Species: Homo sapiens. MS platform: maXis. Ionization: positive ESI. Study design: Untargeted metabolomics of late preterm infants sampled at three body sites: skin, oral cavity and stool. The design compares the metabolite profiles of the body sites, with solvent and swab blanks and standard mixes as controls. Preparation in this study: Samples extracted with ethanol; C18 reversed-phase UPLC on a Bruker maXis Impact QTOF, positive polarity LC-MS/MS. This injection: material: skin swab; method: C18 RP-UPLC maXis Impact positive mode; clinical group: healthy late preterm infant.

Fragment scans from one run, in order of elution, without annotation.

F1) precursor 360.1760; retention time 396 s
105.032:0.849
106.034:0.063
160.990:0.021
163.073:1.000
164.077:0.082
179.000:0.049
197.010:0.081
215.020:0.163
233.031:0.016
358.259:0.017

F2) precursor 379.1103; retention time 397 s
105.031:0.381
106.038:0.116
163.073:1.000
164.077:0.099

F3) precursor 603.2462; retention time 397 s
105.031:0.017
259.089:0.022
261.106:0.977
262.108:0.149
263.112:0.028
365.040:0.018
365.130:1.000
366.131:0.181
367.136:0.027
601.364:0.031

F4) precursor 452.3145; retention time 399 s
89.058:0.236
111.044:0.135
145.121:0.336
155.068:1.000
157.083:0.253
163.131:0.556
173.079:0.244
217.104:0.185
317.188:0.210
389.252:0.151

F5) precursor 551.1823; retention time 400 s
105.031:0.108
149.057:1.000
150.061:0.108
151.063:0.011
163.074:0.027
193.083:0.069
333.085:0.013
473.334:0.019

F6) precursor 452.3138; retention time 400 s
105.032:0.271
145.121:0.308
155.068:1.000
157.081:0.162
163.131:0.499
217.103:0.221
275.186:0.166
317.189:0.207
331.146:0.388
389.252:0.204

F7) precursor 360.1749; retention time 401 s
105.032:0.871
106.035:0.069
160.991:0.015
163.073:1.000
164.077:0.091
178.998:0.045
197.009:0.089
215.020:0.144
255.048:0.012
319.042:0.013

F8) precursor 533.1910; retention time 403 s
105.032:0.837
163.073:1.000
215.019:0.168
301.104:0.358
362.121:0.945
381.095:0.158
399.105:0.586
503.129:0.944
504.132:0.287
521.139:0.355

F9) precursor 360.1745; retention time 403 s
95.048:0.018
105.032:0.927
106.035:0.062
160.988:0.019
163.073:1.000
164.076:0.077
178.999:0.055
197.008:0.107
215.019:0.181
233.029:0.011

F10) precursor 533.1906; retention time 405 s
105.032:0.896
163.073:1.000
301.104:0.374
362.121:0.916
381.094:0.156
399.105:0.601
400.108:0.157
503.129:0.966
504.132:0.305
521.138:0.315

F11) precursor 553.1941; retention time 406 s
105.031:0.114
149.057:0.958
150.061:0.120
163.074:0.098
193.082:0.074
333.090:0.225
334.093:0.038
431.160:0.128
475.262:0.088
553.194:1.000

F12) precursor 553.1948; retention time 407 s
105.030:0.067
149.057:0.416
150.058:0.060
163.074:0.114
333.087:0.216
431.165:0.140
473.337:0.059
475.265:0.195
550.314:0.043
553.194:1.000

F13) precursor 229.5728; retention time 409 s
77.037:0.030
95.047:0.100
105.033:0.547
106.035:0.041
160.988:0.165
178.999:0.334
197.008:0.658
198.010:0.055
215.020:1.000
216.022:0.099

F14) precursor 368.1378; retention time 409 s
105.031:0.772
106.035:0.047
163.072:0.308
164.075:0.040
209.022:0.038
243.095:0.044
244.095:0.054
253.010:0.044
365.127:0.312
366.132:1.000

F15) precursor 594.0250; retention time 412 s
89.058:0.447
121.062:0.500
133.083:1.000
144.074:0.302
177.109:0.428
247.201:0.426
291.224:0.266
407.196:0.327
451.221:0.306
495.244:0.289

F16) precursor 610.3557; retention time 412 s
121.062:0.174
133.083:0.370
144.075:0.167
177.109:0.189
247.200:0.214
451.221:0.156
531.376:0.419
608.005:1.000
608.340:0.901
608.671:0.438

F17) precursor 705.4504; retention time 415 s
89.061:0.079
133.088:0.227
177.115:0.095
247.210:0.133
291.236:0.101
365.141:1.000
366.145:0.188
702.422:0.212
702.924:0.172
703.426:0.082

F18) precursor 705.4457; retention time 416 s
89.062:0.247
133.088:0.574
177.116:0.289
247.211:0.371
291.237:0.274
365.143:1.000
366.147:0.189
702.425:0.608
702.929:0.502
703.429:0.248

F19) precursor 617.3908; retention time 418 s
89.061:0.295
121.067:0.324
133.088:0.591
177.116:0.253
247.211:0.414
291.237:0.243
540.016:0.369
614.372:1.000
614.873:0.654
615.376:0.298

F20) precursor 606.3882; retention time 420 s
89.061:0.558
133.088:1.000
144.078:0.463
177.116:0.618
247.211:0.669
291.237:0.491
363.185:0.317
407.210:0.593
451.238:0.711
495.266:0.436

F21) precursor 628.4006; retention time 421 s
89.061:0.456
133.088:1.000
144.079:0.448
177.115:0.572
247.209:0.773
291.236:0.574
407.211:0.452
451.239:0.726
495.263:0.472
625.368:0.493

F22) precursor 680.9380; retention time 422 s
89.061:0.171
121.067:0.134
133.088:0.409
166.093:0.139
177.114:0.230
247.210:0.278
291.236:0.245
337.110:0.354
365.142:1.000
366.145:0.224

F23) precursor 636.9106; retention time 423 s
89.061:0.425
121.067:0.457
133.088:1.000
144.079:0.426
166.094:0.288
177.114:0.515
247.209:0.720
291.236:0.479
337.109:0.311
407.210:0.290

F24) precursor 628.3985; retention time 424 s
89.061:0.433
133.088:1.000
166.094:0.378
247.208:0.497
291.236:0.430
407.212:0.465
451.236:0.536
495.264:0.402
603.346:0.521
625.370:0.652

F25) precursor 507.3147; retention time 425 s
89.062:0.053
121.068:0.050
133.088:0.045
177.115:0.028
247.210:0.048
251.085:0.032
504.302:0.124
504.804:0.083
505.301:0.072
507.319:1.000

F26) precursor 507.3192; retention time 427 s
89.063:0.363
121.068:0.713
133.090:0.412
147.086:0.189
177.119:0.168
247.212:0.265
381.202:0.211
504.308:1.000
504.812:0.745
505.306:0.578

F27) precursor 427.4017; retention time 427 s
324.335:1.000
325.338:0.226
326.341:0.023

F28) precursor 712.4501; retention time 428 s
89.063:0.036
133.090:0.083
177.119:0.034
261.230:0.036
709.445:0.064
709.517:0.117
709.940:0.036
710.451:0.035
710.519:0.035
712.448:1.000

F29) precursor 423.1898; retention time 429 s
105.034:0.028
163.079:0.029
180.999:0.046
301.149:0.272
302.152:0.089
324.337:0.868
371.218:0.058
420.294:0.327
421.297:0.065
423.191:1.000

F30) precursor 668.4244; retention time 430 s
133.089:0.055
177.118:0.034
184.078:0.064
664.491:0.032
665.412:0.062
665.487:0.144
665.918:0.041
666.421:0.034
666.487:0.035
668.422:1.000

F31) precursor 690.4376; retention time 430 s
89.063:0.026
133.090:0.069
261.228:0.037
337.115:0.030
375.261:0.027
379.161:0.038
687.425:0.054
687.923:0.047
688.436:0.031
690.435:1.000

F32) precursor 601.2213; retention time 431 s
133.090:0.030
233.085:0.161
261.116:0.026
365.146:0.047
381.105:0.187
382.106:0.032
479.181:0.114
480.183:0.028
599.373:0.044
601.221:1.000

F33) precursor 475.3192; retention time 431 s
89.062:0.046
133.092:0.034
177.118:0.028
251.086:0.033
277.107:0.030
399.322:0.040
472.311:0.248
472.811:0.164
473.357:0.873
475.321:1.000

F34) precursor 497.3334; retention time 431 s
89.062:0.038
133.089:0.079
177.120:0.027
207.059:0.023
415.280:0.019
494.325:0.152
494.823:0.095
495.248:0.033
495.299:0.112
497.334:1.000

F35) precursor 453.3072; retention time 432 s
89.061:0.054
105.037:0.028
133.095:0.039
207.060:0.040
251.067:0.053
277.101:0.045
450.296:0.417
450.797:0.213
451.283:0.080
453.306:1.000

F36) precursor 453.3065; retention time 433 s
89.064:0.044
133.089:0.052
177.119:0.033
195.130:0.038
251.086:0.054
428.284:0.081
450.298:0.357
450.798:0.198
451.297:0.119
453.306:1.000

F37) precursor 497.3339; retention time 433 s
89.062:0.034
133.088:0.041
144.083:0.026
241.225:0.016
261.118:0.024
277.100:0.015
494.325:0.118
494.826:0.081
495.307:0.051
497.334:1.000

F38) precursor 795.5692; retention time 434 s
133.091:0.008
177.120:0.005
792.490:0.010
792.984:0.006
793.502:0.008
793.555:0.013
794.000:0.009
795.569:1.000

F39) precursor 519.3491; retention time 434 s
121.072:0.020
133.090:0.029
177.121:0.027
207.060:0.012
318.217:0.015
443.348:0.028
516.341:0.072
516.843:0.103
517.386:0.311
519.348:1.000

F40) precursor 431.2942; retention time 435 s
251.089:0.082
277.106:0.114
324.338:0.075
325.341:0.377
326.342:0.087
428.285:0.531
428.788:0.375
429.296:0.299
429.332:1.000
431.291:0.638

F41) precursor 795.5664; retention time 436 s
793.494:0.009
793.545:0.008
793.991:0.006
795.568:1.000

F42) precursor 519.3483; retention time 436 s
89.063:0.039
133.090:0.042
166.096:0.014
177.117:0.021
207.061:0.008
289.172:0.012
516.337:0.082
516.841:0.055
517.386:0.191
519.348:1.000

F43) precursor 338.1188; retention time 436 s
161.070:0.573
181.044:0.358
207.062:0.735
225.072:0.271
233.075:0.511
251.087:1.000
277.108:0.579
318.216:0.850
321.127:0.495
338.121:0.689

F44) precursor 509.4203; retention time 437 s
71.086:0.042
85.103:0.049
89.062:0.238
133.091:0.221
177.120:0.111
333.198:0.060
377.225:0.043
483.309:0.062
507.344:1.000
507.827:0.039

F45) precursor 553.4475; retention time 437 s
71.088:0.127
85.105:0.068
89.063:0.364
133.090:0.801
134.094:0.108
177.118:0.378
221.145:0.121
239.158:0.063
551.367:1.000
551.845:0.117

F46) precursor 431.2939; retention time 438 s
89.064:0.090
133.090:0.096
181.049:0.050
233.079:0.057
277.107:0.055
325.337:0.048
428.284:0.413
428.786:0.387
429.333:1.000
431.295:0.380

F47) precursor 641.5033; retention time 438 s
89.061:0.341
117.092:0.134
133.090:0.988
134.089:0.105
177.117:0.634
183.214:0.130
638.397:0.282
638.891:0.168
639.413:1.000
639.899:0.334

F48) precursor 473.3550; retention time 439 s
89.062:0.014
133.090:0.025
144.083:0.008
177.117:0.010
277.104:0.008
450.294:0.007
470.805:0.009
471.304:0.008
471.334:0.011
473.360:1.000

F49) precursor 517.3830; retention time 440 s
89.063:0.009
133.090:0.026
144.080:0.012
177.123:0.009
494.315:0.007
514.330:0.037
514.828:0.025
515.332:0.016
515.821:0.008
517.387:1.000

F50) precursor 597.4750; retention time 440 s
85.105:0.097
89.063:0.702
99.120:0.084
133.090:1.000
177.119:0.334
183.220:0.099
233.085:0.087
381.111:0.143
594.375:0.101
595.386:0.467

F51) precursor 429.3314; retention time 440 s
89.063:0.017
133.091:0.015
218.106:0.010
233.078:0.017
274.193:0.016
277.104:0.012
324.335:0.034
325.340:0.018
406.272:0.018
429.332:1.000

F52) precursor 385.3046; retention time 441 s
139.055:0.016
207.059:0.025
227.112:0.019
233.078:0.027
251.087:0.033
277.103:0.017
321.116:0.013
362.242:0.060
362.741:0.014
385.303:1.000

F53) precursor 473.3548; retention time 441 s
89.063:0.022
117.097:0.010
133.088:0.030
175.140:0.013
177.117:0.015
251.088:0.018
277.102:0.012
450.296:0.015
471.344:0.010
473.359:1.000

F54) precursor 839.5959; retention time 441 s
133.089:0.011
501.272:0.005
836.639:0.006
837.577:0.014
839.596:1.000

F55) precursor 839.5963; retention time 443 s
89.063:0.006
133.091:0.007
501.275:0.013
837.578:0.014
839.596:1.000

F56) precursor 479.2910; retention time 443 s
137.004:0.446
191.016:0.178
193.070:0.071
201.001:0.094
219.012:1.000
220.016:0.089
237.023:0.106
275.075:0.086
293.088:0.104
349.155:0.078

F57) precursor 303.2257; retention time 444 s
71.015:0.230
72.021:0.026
89.026:1.000
90.029:0.060
99.010:0.114
145.091:0.286
149.051:0.024
150.992:0.024
167.066:0.026

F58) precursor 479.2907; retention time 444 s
89.062:0.069
137.003:0.324
147.023:0.065
191.016:0.169
200.999:0.099
219.012:1.000
237.023:0.104
293.088:0.129
349.150:0.071
477.330:0.089

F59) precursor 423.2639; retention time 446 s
134.988:0.090
153.000:0.409
154.003:0.016
162.984:0.318
163.988:0.015
180.995:1.000
181.999:0.053
199.006:0.168
237.060:0.050
311.134:0.018

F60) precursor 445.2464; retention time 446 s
179.074:0.120
259.042:0.097
315.106:0.141
333.117:0.086
343.175:0.036
371.170:0.030
389.182:0.194
390.186:0.036
443.348:1.000
445.246:0.442

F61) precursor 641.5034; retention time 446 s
89.062:0.141
133.091:0.242
177.117:0.140
183.219:0.036
325.208:1.000
326.213:0.144
337.116:0.715
338.119:0.111
428.285:0.175
428.786:0.078

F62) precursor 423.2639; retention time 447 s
134.988:0.113
153.000:0.485
154.003:0.016
162.984:0.349
163.988:0.017
180.995:1.000
181.999:0.042
199.007:0.161
237.060:0.043
255.072:0.013

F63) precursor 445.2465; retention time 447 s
179.074:0.118
259.042:0.104
315.107:0.131
333.118:0.089
343.175:0.036
371.171:0.033
389.182:0.205
390.185:0.037
443.348:1.000
445.246:0.440

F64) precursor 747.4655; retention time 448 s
133.089:0.011
259.043:0.010
315.107:0.026
333.118:0.011
371.170:0.015
389.182:0.065
390.186:0.012
445.246:1.000
446.250:0.214
447.252:0.032

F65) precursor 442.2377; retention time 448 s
177.035:0.136
179.074:0.627
180.996:0.143
259.042:0.548
287.111:0.133
315.107:0.695
333.117:0.463
343.175:0.176
371.170:0.174
389.182:1.000

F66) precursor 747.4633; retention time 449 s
133.089:0.025
177.118:0.012
315.107:0.028
371.169:0.013
389.182:0.061
390.183:0.011
445.245:1.000
446.249:0.214
447.252:0.033

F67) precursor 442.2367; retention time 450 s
177.035:0.147
179.074:0.534
180.994:0.147
259.041:0.510
287.111:0.099
315.106:0.646
333.117:0.395
343.175:0.150
371.171:0.133
389.182:1.000

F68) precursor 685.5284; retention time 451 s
89.062:0.382
133.090:0.814
177.117:0.227
183.216:0.203
389.182:0.119
445.246:1.000
446.247:0.236
682.461:0.108
683.429:0.131
683.931:0.113

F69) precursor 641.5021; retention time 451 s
85.102:0.019
89.062:0.077
133.090:0.110
177.119:0.064
183.218:0.022
325.208:1.000
326.210:0.174
337.114:0.666
338.117:0.145
639.401:0.021

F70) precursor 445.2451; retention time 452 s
179.074:0.061
259.041:0.056
315.105:0.070
333.117:0.042
343.175:0.021
371.171:0.014
389.181:0.101
390.184:0.018
443.347:1.000
445.245:0.219

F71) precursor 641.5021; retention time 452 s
89.062:0.052
133.090:0.136
177.118:0.064
325.208:1.000
326.211:0.172
337.114:0.678
338.118:0.119
339.126:0.021
428.278:0.026
638.393:0.024

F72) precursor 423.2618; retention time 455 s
133.088:0.021
134.988:0.116
152.999:0.548
154.002:0.018
162.984:0.386
163.987:0.019
180.995:1.000
181.998:0.047
199.006:0.166
237.059:0.049

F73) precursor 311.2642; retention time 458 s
95.053:0.061
105.036:0.430
109.106:0.077
149.064:1.000
311.265:0.281

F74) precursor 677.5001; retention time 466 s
337.113:0.378
338.079:0.009
338.116:0.060
339.108:0.010
365.145:0.736
366.147:0.122
367.159:0.013
675.429:0.014
677.499:1.000

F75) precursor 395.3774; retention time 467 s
91.056:0.223
107.090:0.272
131.087:0.356
133.105:0.301
135.122:0.221
145.105:1.000
147.120:0.336
159.120:0.851
213.171:0.254
395.377:0.615

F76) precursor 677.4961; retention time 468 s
337.114:0.504
338.116:0.050
365.099:0.042
365.145:1.000
366.148:0.197
367.152:0.019
674.469:0.021
675.386:0.019
675.479:0.021
677.496:0.872

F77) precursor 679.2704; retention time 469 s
337.057:0.015
337.113:0.462
338.117:0.067
339.118:0.011
365.146:1.000
366.150:0.233
367.152:0.023
677.366:0.014
677.497:0.481

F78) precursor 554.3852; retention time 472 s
447.312:0.012
551.371:0.057
554.385:1.000

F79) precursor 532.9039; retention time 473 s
108.089:0.037
337.108:0.038
529.377:0.037
530.392:0.054
531.297:0.048
531.400:1.000

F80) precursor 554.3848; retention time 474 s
133.091:0.013
455.388:0.014
523.356:0.014
551.338:0.032
551.374:0.056
551.648:0.012
551.878:0.033
552.389:0.014
554.384:1.000

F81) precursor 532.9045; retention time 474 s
115.076:0.067
117.093:0.120
157.129:0.050
531.398:1.000

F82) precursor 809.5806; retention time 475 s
133.091:0.020
337.114:0.035
493.291:0.027
493.361:0.018
495.265:0.061
496.283:0.023
497.288:0.019
809.580:1.000

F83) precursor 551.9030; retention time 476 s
338.116:0.106
549.388:1.000
550.393:0.407

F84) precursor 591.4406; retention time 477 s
145.054:0.011
337.113:0.023
393.361:0.017
411.372:1.000
412.375:0.328
413.378:0.044
429.383:0.037
589.315:0.012
589.442:0.674
591.442:0.041

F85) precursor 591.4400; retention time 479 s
81.071:0.023
317.178:0.029
337.111:0.020
393.366:0.021
411.372:0.760
412.376:0.233
413.376:0.026
429.386:0.042
589.443:1.000
591.446:0.065

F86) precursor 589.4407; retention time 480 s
337.115:0.006
411.372:0.145
412.373:0.028
429.384:0.006
558.030:0.010
587.305:0.009
587.409:0.009
589.443:1.000

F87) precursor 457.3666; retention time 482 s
121.104:0.127
187.156:0.137
189.169:0.138
403.343:0.149
404.349:0.126
421.357:1.000
422.359:0.297
437.350:0.242
439.370:0.170
455.361:0.874

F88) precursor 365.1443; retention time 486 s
105.036:0.076
365.144:1.000

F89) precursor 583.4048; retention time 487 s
125.100:0.013
133.091:0.013
371.234:0.012
483.372:0.018
558.028:0.015
563.387:0.013
580.397:0.022
580.895:0.010
581.399:0.010
583.406:1.000

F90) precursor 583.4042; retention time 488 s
89.060:0.015
175.137:0.013
267.163:0.012
337.113:0.018
389.258:0.010
483.379:0.013
558.029:0.014
580.398:0.030
580.896:0.013
583.406:1.000

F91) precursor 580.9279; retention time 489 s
117.093:0.883
263.001:0.771
337.110:1.000
483.377:0.530
558.035:0.453
577.895:0.582
579.363:0.888

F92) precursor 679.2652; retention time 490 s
243.102:0.022
337.112:0.475
338.116:0.098
365.144:1.000
366.148:0.217
367.150:0.019
677.432:0.025
677.495:0.047

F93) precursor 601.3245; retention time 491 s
179.072:0.123
259.040:0.156
315.104:0.384
316.106:0.049
471.185:0.100
499.254:0.125
501.271:0.046
527.249:0.158
545.261:0.159
601.324:1.000

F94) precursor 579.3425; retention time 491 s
162.983:0.084
180.994:0.434
199.005:0.093
219.011:0.080
235.005:0.332
237.058:0.091
244.990:0.187
263.001:1.000
319.065:0.142
449.205:0.100

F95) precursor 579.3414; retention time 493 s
162.983:0.079
180.994:0.479
199.005:0.096
216.994:0.100
219.010:0.103
235.005:0.381
244.990:0.219
263.001:1.000
264.005:0.098
319.065:0.149

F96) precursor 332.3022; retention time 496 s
103.055:0.043
105.037:0.071
105.072:1.000
106.076:0.038
122.099:0.189
123.101:0.033
149.062:0.295
150.067:0.037
228.239:0.041
332.304:0.419

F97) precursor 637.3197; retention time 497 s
147.120:0.091
325.205:0.376
337.030:0.312
337.112:0.318
393.093:0.357
525.194:0.343
526.188:0.119
581.255:1.000
582.257:0.290
637.317:0.392

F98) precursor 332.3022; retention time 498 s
105.036:0.198
105.072:1.000
106.073:0.053
122.100:0.084
149.062:0.375
150.063:0.055
228.240:0.045
332.301:0.260

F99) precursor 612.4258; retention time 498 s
167.074:0.015
175.133:0.012
315.106:0.025
609.315:0.012
609.431:0.016
610.375:0.013
612.425:1.000

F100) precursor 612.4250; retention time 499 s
179.070:0.012
269.142:0.019
315.101:0.024
331.101:0.011
333.120:0.015
337.110:0.017
609.352:0.017
609.413:0.018
609.924:0.012
612.424:1.000
